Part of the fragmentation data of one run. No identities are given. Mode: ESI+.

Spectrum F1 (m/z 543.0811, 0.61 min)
375.039,100%
398.055,54%
357.028,52%
225.007,33%
393.049,29%
416.065,21%
248.023,16%
243.018,13%
376.041,9%
206.996,8%
266.034,7%
439.082,7%
380.045,6%
389.018,5%
358.032,5%
399.058,5%

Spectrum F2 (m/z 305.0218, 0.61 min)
240.979,100%
263.995,83%
222.969,54%
113.964,30%
194.974,27%
212.984,19%
236.001,19%
154.990,15%
264.999,6%
241.982,6%
305.022,5%
131.974,4%

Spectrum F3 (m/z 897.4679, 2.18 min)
630.310,100%
897.468,90%
226.119,52%
297.156,48%
513.231,21%
564.314,20%
465.246,19%
798.400,18%
780.389,17%
631.313,14%
493.277,14%
384.188,13%
701.347,12%
612.299,11%
394.209,10%
536.319,10%
495.220,9%
396.224,9%
197.128,8%
633.336,8%
169.134,8%
366.177,7%
762.378,7%
879.457,7%
613.282,6%
368.193,6%
651.346,6%
115.087,5%
268.166,5%
198.124,5%
101.071,5%
681.321,5%
169.097,4%
552.278,4%
781.391,4%

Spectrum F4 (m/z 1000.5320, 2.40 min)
758.404,100%
1000.530,92%
584.304,82%
456.209,69%
303.202,52%
227.103,45%
328.151,39%
438.198,32%
129.102,31%
310.140,30%
230.114,28%
532.309,25%
240.134,22%
239.150,20%
759.405,18%
345.177,16%
566.292,15%
358.209,15%
641.327,14%
199.108,13%
740.395,11%
257.161,10%
414.235,10%
585.307,9%
431.262,9%
883.451,8%
327.167,8%
982.516,8%
413.251,8%
412.183,7%
983.511,7%
569.292,7%
623.314,7%
871.489,7%
570.279,7%
686.354,6%

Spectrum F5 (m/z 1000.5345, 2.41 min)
758.404,100%
1000.532,92%
584.304,63%
456.209,61%
227.103,51%
303.203,45%
328.150,39%
310.140,36%
129.102,29%
230.114,29%
438.199,28%
358.209,22%
240.134,21%
532.310,21%
239.151,21%
431.261,14%
345.177,13%
759.405,12%
983.501,11%
413.250,9%
740.392,9%
641.324,9%
257.161,9%
741.380,9%
199.108,9%
883.450,9%
414.234,8%
982.523,8%
412.183,7%
685.347,7%
428.214,6%
566.294,6%
341.182,6%
213.123,6%
300.156,5%
723.367,5%

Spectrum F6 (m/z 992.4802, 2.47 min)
330.166,100%
231.098,79%
358.161,18%
203.103,17%
213.160,15%
443.249,15%
243.134,13%
397.136,12%
415.146,12%
342.203,11%
457.231,10%
185.165,10%
415.254,10%
312.155,8%
331.169,8%
687.316,7%
514.213,7%
572.294,7%
550.234,7%
459.208,7%
189.087,7%
554.284,7%
532.225,7%
379.125,6%
201.123,6%
496.205,6%
627.300,6%
286.104,5%
445.193,5%
270.145,5%
544.295,5%
332.108,5%
839.379,4%
931.481,4%
213.087,4%
203.067,4%

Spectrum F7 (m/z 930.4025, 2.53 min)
177.076,100%
127.039,15%
159.065,13%
145.050,11%
129.055,6%

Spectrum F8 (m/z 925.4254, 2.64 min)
539.246,100%
288.119,33%
482.225,18%
315.130,13%
298.104,13%
540.249,11%
240.098,10%
354.165,8%
258.109,8%
464.214,6%
324.146,6%
257.161,6%
697.257,5%
522.218,5%
610.320,4%
186.087,4%

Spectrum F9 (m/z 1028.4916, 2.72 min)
1028.489,100%
768.353,40%
129.102,35%
897.393,30%
186.124,30%
750.342,29%
244.093,26%
575.305,23%
454.194,23%
187.072,21%
325.151,21%
511.215,20%
268.129,17%
426.198,14%
297.156,10%
315.166,10%
518.283,10%
621.299,10%
493.204,9%
205.071,8%
1010.477,7%
301.115,7%
444.209,6%
869.400,6%
898.401,6%
109.028,6%
211.108,6%
127.039,6%
159.065,5%
761.364,5%
769.355,5%
132.102,5%
229.155,5%
187.060,5%
915.408,4%
213.124,4%

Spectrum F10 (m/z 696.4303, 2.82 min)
381.250,100%
282.181,42%
353.255,40%
480.319,35%
452.323,28%
217.118,24%
268.166,23%
169.097,19%
382.253,11%
316.187,8%
367.234,8%
197.129,7%
481.321,5%
169.134,5%
129.102,4%
435.297,4%

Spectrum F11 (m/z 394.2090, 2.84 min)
295.140,100%
394.209,77%
274.188,24%
277.130,16%
260.103,14%
175.119,12%
335.124,11%
337.200,9%
291.134,8%
296.144,7%
235.108,7%
257.161,6%
378.130,6%

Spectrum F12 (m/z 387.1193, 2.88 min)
262.086,100%
308.092,61%
280.097,18%
352.082,17%
263.090,9%
309.095,6%
207.029,5%

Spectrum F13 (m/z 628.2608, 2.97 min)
307.093,100%
115.087,20%
424.150,14%
308.096,8%
310.071,7%
205.118,6%
523.219,4%

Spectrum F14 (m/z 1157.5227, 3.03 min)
647.279,100%
511.251,30%
398.167,24%
284.140,24%
630.252,16%
396.224,12%
341.161,12%
256.144,11%
428.193,10%
283.140,9%
648.282,8%
494.225,7%
629.268,7%
760.364,7%
483.256,7%
284.124,6%
497.214,6%
550.227,6%
410.183,5%
381.141,5%
515.224,5%
380.157,4%

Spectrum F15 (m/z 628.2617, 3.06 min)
307.093,100%
115.087,17%
424.151,13%
308.096,7%
205.118,7%
310.071,6%
523.219,4%

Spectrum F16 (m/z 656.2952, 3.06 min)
378.145,100%
335.124,41%
115.087,30%
317.113,29%
390.145,25%
282.076,21%
293.113,19%
519.218,16%
205.118,12%
520.220,10%
379.148,9%
452.182,4%
264.065,4%

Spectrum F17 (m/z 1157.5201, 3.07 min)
647.279,100%
511.251,29%
398.167,26%
284.139,23%
630.253,17%
396.225,13%
428.193,12%
256.145,11%
648.281,10%
760.363,10%
341.162,9%
283.140,9%
550.227,8%
515.226,7%
629.268,7%
494.224,6%
483.256,6%
497.214,5%
266.113,5%
346.136,4%
284.124,4%
466.229,4%
368.230,4%

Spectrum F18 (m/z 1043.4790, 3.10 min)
533.236,100%
511.251,45%
284.139,45%
398.167,44%
396.225,20%
256.145,19%
428.193,14%
341.161,14%
283.140,14%
483.256,13%
515.225,12%
534.239,11%
494.224,10%
284.124,10%
646.320,10%
436.183,7%
381.141,7%
466.229,6%
368.230,6%
125.071,5%
410.183,5%
266.114,5%
512.255,5%
213.087,5%
497.215,4%
169.097,4%
228.135,4%
380.157,4%

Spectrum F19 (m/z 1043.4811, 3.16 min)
533.236,100%
398.167,46%
511.251,45%
284.140,42%
396.224,16%
256.144,16%
428.193,14%
341.161,13%
534.239,13%
483.257,11%
283.140,10%
284.124,10%
515.227,9%
646.319,9%
494.224,9%
436.183,7%
266.114,6%
368.229,6%
466.230,6%
228.135,6%
125.071,5%
410.183,5%
512.255,5%
109.029,5%
381.140,5%
493.240,5%
213.087,5%
497.213,4%
380.157,4%

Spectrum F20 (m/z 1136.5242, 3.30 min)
825.436,100%
397.208,68%
284.124,60%
496.277,39%
923.412,27%
369.213,26%
625.320,15%
468.282,14%
610.319,13%
312.156,12%
709.388,12%
826.440,11%
155.082,10%
201.123,10%
429.234,9%
807.422,8%
478.266,7%
593.293,7%
398.211,7%
542.318,7%
582.329,6%
480.208,6%
186.124,5%
694.341,5%
497.236,5%
508.240,5%
712.353,4%
497.280,4%
527.210,4%
379.199,4%
301.151,4%
256.129,4%

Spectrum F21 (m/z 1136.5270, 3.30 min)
825.436,100%
397.208,76%
284.124,65%
496.277,40%
923.412,24%
369.214,22%
625.320,17%
610.321,14%
468.282,14%
826.440,11%
201.123,11%
429.235,10%
312.155,9%
155.082,8%
709.389,8%
807.427,8%
478.266,7%
593.293,6%
383.192,6%
186.124,6%
582.326,5%
542.318,5%
712.350,5%
497.236,5%
548.271,5%
694.342,4%
597.325,4%
449.203,4%

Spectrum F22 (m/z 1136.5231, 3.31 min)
825.436,100%
397.209,78%
284.124,62%
496.277,37%
923.412,24%
369.214,23%
625.320,17%
826.440,14%
468.282,12%
709.388,12%
610.321,12%
478.267,9%
155.082,9%
312.156,8%
807.424,7%
201.123,7%
429.236,7%
542.318,7%
593.293,6%
694.340,6%
480.208,5%
243.134,5%
497.236,5%
186.124,5%
582.324,4%
214.119,4%
365.182,4%

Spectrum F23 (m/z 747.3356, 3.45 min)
244.166,100%
747.338,61%
357.112,35%
226.155,23%
129.102,22%
147.113,14%
245.169,6%
329.117,6%
488.285,5%
504.181,5%
358.115,5%

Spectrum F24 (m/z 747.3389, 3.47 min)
244.166,100%
747.339,59%
357.112,35%
226.155,24%
129.102,21%
147.113,11%
329.116,7%
488.287,5%
504.180,4%
245.169,4%

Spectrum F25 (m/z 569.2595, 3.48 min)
378.145,100%
282.076,32%
115.087,29%
293.113,19%
335.124,17%
317.113,15%
379.149,13%
495.224,7%
215.139,6%
264.066,6%
213.124,5%
129.102,5%
283.080,4%
302.150,4%

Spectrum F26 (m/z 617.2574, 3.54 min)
481.241,100%
617.257,36%
277.130,18%
482.244,15%
413.146,11%
361.220,7%
497.236,6%
205.118,6%
260.103,6%
463.230,6%
235.108,5%

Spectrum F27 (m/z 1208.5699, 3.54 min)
1208.569,100%
512.211,13%
907.428,4%
1022.495,4%
879.435,4%
283.141,3%
805.202,3%
1087.612,2%
284.123,2%
655.221,2%
265.039,2%
412.117,2%
968.503,2%
273.729,2%
374.224,2%
386.031,2%
176.927,2%
103.091,2%
121.113,2%
185.928,2%
107.860,1%

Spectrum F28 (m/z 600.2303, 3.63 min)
396.119,100%
231.077,98%
216.113,14%
276.098,13%
397.123,11%
368.124,9%
232.080,6%
217.097,5%
480.209,5%
347.172,4%

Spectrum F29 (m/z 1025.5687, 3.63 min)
827.430,100%
583.324,57%
455.265,21%
781.462,21%
682.393,20%
828.434,18%
342.181,15%
245.113,11%
472.291,9%
584.326,6%
453.212,6%
753.465,6%
217.133,6%
427.271,6%
653.400,6%
355.161,6%
486.271,5%
555.332,5%
148.060,5%
120.081,5%
554.334,4%
654.397,4%

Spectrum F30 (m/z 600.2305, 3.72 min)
396.119,100%
231.077,97%
276.098,13%
216.113,13%
397.123,11%
368.125,7%
217.097,5%
480.210,5%
232.080,5%

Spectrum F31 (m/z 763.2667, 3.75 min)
396.119,100%
231.076,87%
216.113,14%
276.098,13%
397.122,10%
621.220,9%
368.125,9%
519.208,6%
217.097,6%
260.103,5%
232.080,5%
501.197,4%

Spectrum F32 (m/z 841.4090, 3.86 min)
377.146,100%
120.081,89%
445.207,48%
444.225,41%
496.220,38%
261.160,38%
490.230,36%
479.192,35%
233.165,32%
524.214,31%
349.151,26%
609.304,25%
592.276,25%
472.220,20%
564.282,20%
332.125,19%
451.198,18%
331.140,17%
205.097,17%
263.103,17%
462.235,16%
478.208,16%
235.108,16%
429.141,15%
637.299,15%
262.119,14%
591.293,14%
446.167,13%
267.149,13%
295.144,13%
230.078,12%
320.124,12%
183.113,12%
205.118,11%
619.288,10%
378.149,10%

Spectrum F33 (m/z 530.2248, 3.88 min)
394.209,100%
530.225,30%
295.140,26%
431.156,18%
395.212,11%
277.130,10%
260.103,7%
274.187,6%
410.204,5%

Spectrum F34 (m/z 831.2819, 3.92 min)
547.167,100%
303.061,67%
529.157,56%
209.092,39%
162.055,38%
208.061,18%
511.146,15%
275.066,14%
321.072,13%
548.171,13%
227.103,12%
503.178,11%
530.160,7%
181.097,7%
190.050,5%
304.065,5%

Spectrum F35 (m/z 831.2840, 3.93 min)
547.167,100%
303.061,60%
529.156,54%
209.092,38%
162.055,37%
208.060,16%
321.072,14%
227.103,13%
511.146,13%
548.170,12%
275.066,12%
503.177,9%
530.160,7%
181.097,6%
190.050,5%
304.065,5%
134.060,4%

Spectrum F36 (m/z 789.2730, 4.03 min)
231.077,100%
468.104,46%
585.162,37%
539.153,19%
405.156,14%
424.114,12%
276.098,10%
404.124,8%
541.172,7%
586.165,6%
347.172,5%
232.080,5%
480.209,4%
469.107,4%
540.159,4%
412.115,4%
232.108,4%

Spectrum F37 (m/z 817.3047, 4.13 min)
231.077,100%
539.156,58%
496.135,19%
478.125,18%
613.194,13%
281.092,11%
276.098,10%
540.159,9%
432.155,9%
359.151,8%
638.225,7%
511.161,7%
282.076,5%
232.081,5%
232.108,4%
480.210,4%
743.265,4%
595.181,4%

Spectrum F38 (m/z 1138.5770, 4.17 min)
424.183,100%
378.178,67%
406.172,63%
537.267,53%
652.330,36%
509.271,33%
120.081,23%
469.245,18%
294.182,18%
233.165,16%
441.253,16%
213.087,14%
491.261,13%
1023.513,11%
684.337,11%
212.103,9%
519.256,9%
355.198,9%
656.340,9%
270.108,8%
487.254,7%
440.215,7%
383.193,7%
326.171,7%
211.144,7%
407.175,7%
666.309,7%
680.340,6%
425.186,6%
653.332,5%
538.273,5%
698.350,5%
358.213,4%
155.081,4%
327.130,4%
965.240,4%

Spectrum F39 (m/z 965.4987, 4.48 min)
229.155,100%
392.146,77%
491.214,76%
376.223,64%
247.144,33%
245.129,31%
344.145,28%
120.081,28%
362.171,27%
219.150,23%
245.077,22%
638.283,20%
277.119,19%
215.103,19%
463.217,18%
593.261,15%
217.134,13%
394.213,12%
446.192,12%
473.203,11%
562.289,11%
376.187,11%
358.176,10%
545.261,10%
492.216,10%
461.238,10%
374.136,10%
610.286,9%
349.192,9%
590.282,9%
539.214,8%
230.158,7%
445.208,7%
249.123,7%
505.245,7%
330.181,7%

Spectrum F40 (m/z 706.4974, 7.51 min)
565.482,100%
565.520,29%
566.486,21%
325.274,8%
109.101,7%
251.237,6%
315.253,5%
121.101,4%

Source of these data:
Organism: Streptomyces sp.
Acquired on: Q Exactive
Extract: methanol
Material: culture extract
Method: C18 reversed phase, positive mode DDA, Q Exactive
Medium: ISP-2 agar
Time: 14 days
Data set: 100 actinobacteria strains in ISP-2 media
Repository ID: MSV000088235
